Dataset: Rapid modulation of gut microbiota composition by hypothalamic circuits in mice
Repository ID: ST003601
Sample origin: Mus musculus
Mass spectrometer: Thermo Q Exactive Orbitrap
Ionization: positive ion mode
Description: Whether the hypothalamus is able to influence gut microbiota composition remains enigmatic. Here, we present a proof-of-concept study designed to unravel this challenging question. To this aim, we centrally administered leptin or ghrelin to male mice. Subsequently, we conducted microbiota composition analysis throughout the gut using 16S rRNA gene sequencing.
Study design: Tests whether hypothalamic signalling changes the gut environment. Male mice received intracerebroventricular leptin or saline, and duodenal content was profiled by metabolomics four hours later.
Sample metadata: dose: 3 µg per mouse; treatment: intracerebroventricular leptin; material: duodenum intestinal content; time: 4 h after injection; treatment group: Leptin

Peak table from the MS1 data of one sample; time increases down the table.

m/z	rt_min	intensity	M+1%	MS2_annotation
118.0897	9.64	3.5e6	8
123.0966	9.64	2.4e6	-
77.0912	9.64	2.2e6	-
387.2234	9.64	2.0e6	13	C17H31N4O6+
118.0828	9.64	1.8e6	-
345.2129	9.70	5.4e6	15
316.1863	9.70	3.4e6	14
76.0756	9.70	3.3e6	-
147.0764	9.70	2.0e6	-
260.1602	9.75	1.8e6	14	C11H22N3O4+
157.0972	9.81	5.9e6	-	C7H13N2O2+
141.0659	9.81	2.6e6	-
253.1181	9.81	2.1e6	-	C12H17N2O4+
221.0954	9.81	2.1e6	7	C8H17N2O3S+
189.1233	9.86	1.2e7	9	C8H17N2O3+
120.1019	9.86	8.0e6	6
141.1134	9.86	5.3e6	-
219.1339	9.86	4.8e6	9
245.1606	9.86	2.3e6	10	C10H21N4O3+
182.0812	9.92	1.8e8	10	Tyrosine, C9H11NO3 [M+H]+
192.1083	9.92	1.8e7	-
136.0757	9.92	1.6e7	-	C8H10NO+
162.1124	9.92	1.4e7	-
131.0815	9.92	1.4e7	-	C5H11N2O2+
165.0546	9.92	1.3e7	-	C9H9O3+
81.0448	9.97	2.2e7	-
118.0828	10.02	7.4e6	-
119.0834	10.02	5.7e6	5
118.1200	10.02	4.0e6	-
118.0792	10.02	2.6e6	-
118.0957	10.02	1.9e6	-
118.0862	10.08	1.6e9	0
119.0895	10.08	8.9e7	2
235.1651	10.08	6.2e7	-
138.0548	10.08	5.5e6	-	C7H8NO2+
144.1018	10.08	3.0e6	6
140.0681	10.08	2.2e6	-
131.1179	10.13	5.6e6	-	N-acetylputrescine, C6H14N2O [M+H]+
118.0524	10.13	2.1e6	-
116.0707	10.18	4.4e8	6	C5H10NO2+
122.0843	10.18	9.8e7	-
104.0706	10.34	1.7e8	4
81.0448	10.34	2.2e7	-	C4H5N2+
87.0441	10.34	1.7e7	-
95.0604	10.34	8.8e6	-	C5H7N2+
86.0600	10.34	8.7e6	-	C4H8NO+
128.0706	10.34	2.8e6	-	C6H10NO2+
139.1190	10.39	6.5e6	-
141.1135	10.39	6.1e6	6
90.0914	10.39	3.9e6	-
162.1125	10.45	9.9e8	8	C7H16NO3+
124.1001	10.45	9.2e6	-
255.0972	10.45	6.2e6	-	Nicotinamide riboside, C11H15N2O5 [M]+
72.0809	10.45	6.1e6	6
86.0964	10.45	3.6e6	-
175.1078	10.45	1.8e6	-
162.1055	10.50	7.4e6	-
162.1196	10.50	6.2e6	-
162.1182	10.50	5.7e6	-
163.1098	10.50	4.0e6	8
368.0941	10.50	3.2e6	-
64.0160	10.50	2.6e6	-
162.1037	10.50	2.5e6	-
162.0579	10.50	2.1e6	-
79.9897	10.50	1.9e6	-
162.1070	10.55	8.1e6	-
127.1230	10.55	4.9e6	5	C7H15N2+
84.0638	10.55	4.2e6	-
162.1216	10.55	2.5e6	-
162.1678	10.55	2.2e6	-
132.1020	10.60	1.4e8	6
83.0604	10.60	8.6e7	0
118.0863	10.60	8.0e7	-
116.0706	10.60	5.5e7	-
166.0862	10.60	2.5e7	9	Phenylalanine, C9H11NO2 [M+H]+
150.0584	10.60	1.5e7	-	Methionine, C5H11NO2S [M+H]+
122.0844	10.60	1.0e7	-
120.0808	10.60	4.1e6	8
86.0964	10.60	3.7e6	5
219.1338	10.60	3.6e6	-
156.0721	10.60	3.5e6	-
90.0550	10.60	2.8e6	-
176.1134	10.60	2.1e6	-
125.9378	10.66	2.5e7	-
127.9352	10.66	1.0e7	-
62.0603	10.66	2.7e6	-
303.1660	10.66	1.9e6	-	C12H23N4O5+
200.0684	10.71	1.1e7	6	C7H15KNO3+
84.9112	10.71	9.7e6	-
124.1004	10.71	2.3e6	-
62.0603	10.76	4.2e7	3
79.9898	10.81	1.6e8	2
122.9246	10.81	3.0e7	1
206.8859	10.81	9.0e6	-
290.8470	10.81	4.7e6	-
208.8840	10.81	1.9e6	-
163.9778	10.92	2.8e7	-
126.0221	10.97	2.8e8	2
143.0486	10.97	5.0e7	2
251.0365	10.97	3.0e7	-
